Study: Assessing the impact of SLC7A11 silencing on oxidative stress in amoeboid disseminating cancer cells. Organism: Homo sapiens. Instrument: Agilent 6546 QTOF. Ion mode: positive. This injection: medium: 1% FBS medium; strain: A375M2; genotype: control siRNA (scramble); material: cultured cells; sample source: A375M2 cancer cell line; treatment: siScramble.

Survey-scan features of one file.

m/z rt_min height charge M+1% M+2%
230.980 4.30 7.1e3 - - -
626.868 4.30 6.6e3 - - -
107.072 4.30 6.5e3 - - -
139.002 4.30 6.4e3 - - -
444.989 4.30 6.1e3 - - -
424.100 4.30 5.8e3 - - -
405.026 4.30 5.8e3 - - -
604.887 4.30 5.4e3 - - -
137.047 4.30 5.3e3 - - -
450.907 4.30 5.0e3 - - -
248.149 4.30 5.0e3 - - -
124.990 4.30 4.8e3 - - -
105.044 4.30 4.6e3 - - -
125.071 4.30 4.4e3 - - -
582.907 4.30 4.4e3 - - -
444.891 4.32 7.6e3 - - -
186.022 4.32 7.1e3 - - -
250.037 4.32 5.3e3 - - -
204.031 4.32 5.1e3 - - -
449.012 4.32 4.8e3 - - -
464.979 4.33 2.1e4 1 18 11
138.066 4.33 1.7e4 - - -
300.177 4.33 1.1e4 - - -
156.076 4.33 1.1e4 - - -
110.071 4.33 1.1e4 - - -
492.976 4.33 7.3e3 - - -
470.994 4.33 6.9e3 1 24 -
662.920 4.33 6.5e3 - - -
311.006 4.33 5.3e3 - - -
183.112 4.33 5.3e3 - - -
508.943 4.33 5.1e3 - - -
152.037 4.35 2.0e4 - - -
283.212 4.35 1.8e4 1 27 -
241.154 4.35 1.4e4 1 23 -
486.961 4.35 1.0e4 1 23 -
449.002 4.35 7.1e3 1 35 -
502.927 4.35 6.2e3 - - -
450.991 4.35 4.5e3 - - -
273.038 4.37 1.3e4 1 29 29
514.960 4.37 4.7e3 - - -
684.898 4.37 4.6e3 - - -
450.818 4.37 4.4e3 - - -
116.088 4.38 5.4e3 - - -
418.058 4.40 1.0e4 - - -
280.091 4.40 7.0e3 - - -
281.073 4.40 5.6e3 - - -
297.038 4.42 1.1e4 - - -
143.117 4.42 7.7e3 - - -
519.922 4.42 7.0e3 - - -
101.070 4.42 6.4e3 - - -
473.002 4.42 6.0e3 - - -
174.013 4.43 2.2e4 - - -
365.941 4.43 1.5e4 - - -
121.991 4.43 1.4e4 - - -
381.907 4.43 1.2e4 - - -
327.982 4.43 1.0e4 - - -
214.002 4.43 9.9e3 - - -
198.024 4.43 6.3e3 - - -
168.005 4.43 5.5e3 - - -
349.964 4.43 5.0e3 - - -
541.903 4.43 4.7e3 - - -
167.996 4.45 1.8e4 - - -
140.001 4.45 1.5e4 - - -
387.923 4.45 8.1e3 - - -
152.019 4.45 4.8e3 - - -
171.121 4.45 4.7e3 - - -
245.050 4.47 1.2e4 1 17 -
143.081 4.47 8.1e3 - - -
201.086 4.48 2.0e4 1 11 -
129.102 4.48 1.5e4 - - -
436.978 4.48 6.0e3 - - -
414.996 4.50 1.1e4 1 15 -
126.062 4.53 8.5e3 - - -
129.138 4.53 8.3e3 - - -
112.112 4.53 5.4e3 - - -
195.112 4.57 1.1e4 - - -
220.944 4.57 4.6e3 - - -
462.842 4.58 5.7e3 - - -
572.853 4.58 4.4e3 - - -
923.020 4.63 4.4e3 - - -
300.178 4.67 9.4e3 - - -
654.768 4.72 5.8e3 - - -
434.844 4.73 1.8e4 - - -
258.881 4.73 1.1e4 - - -
394.852 4.75 7.2e3 - - -
200.937 4.75 6.4e3 - - -
233.891 4.75 4.5e3 - - -
320.851 4.75 4.5e3 - - -
218.889 4.80 1.1e4 - - -
304.886 4.80 6.0e3 - - -
120.953 4.82 4.6e3 - - -
298.870 4.83 1.3e4 - - -
444.800 4.85 5.6e3 - - -
398.874 4.87 7.6e3 - - -
118.927 4.90 8.3e3 - - -
824.714 4.90 4.8e3 - - -
140.950 4.93 1.2e4 - - -
566.844 4.95 1.6e4 - - -
450.810 4.95 1.1e4 - - -
802.739 4.95 5.0e3 - - -
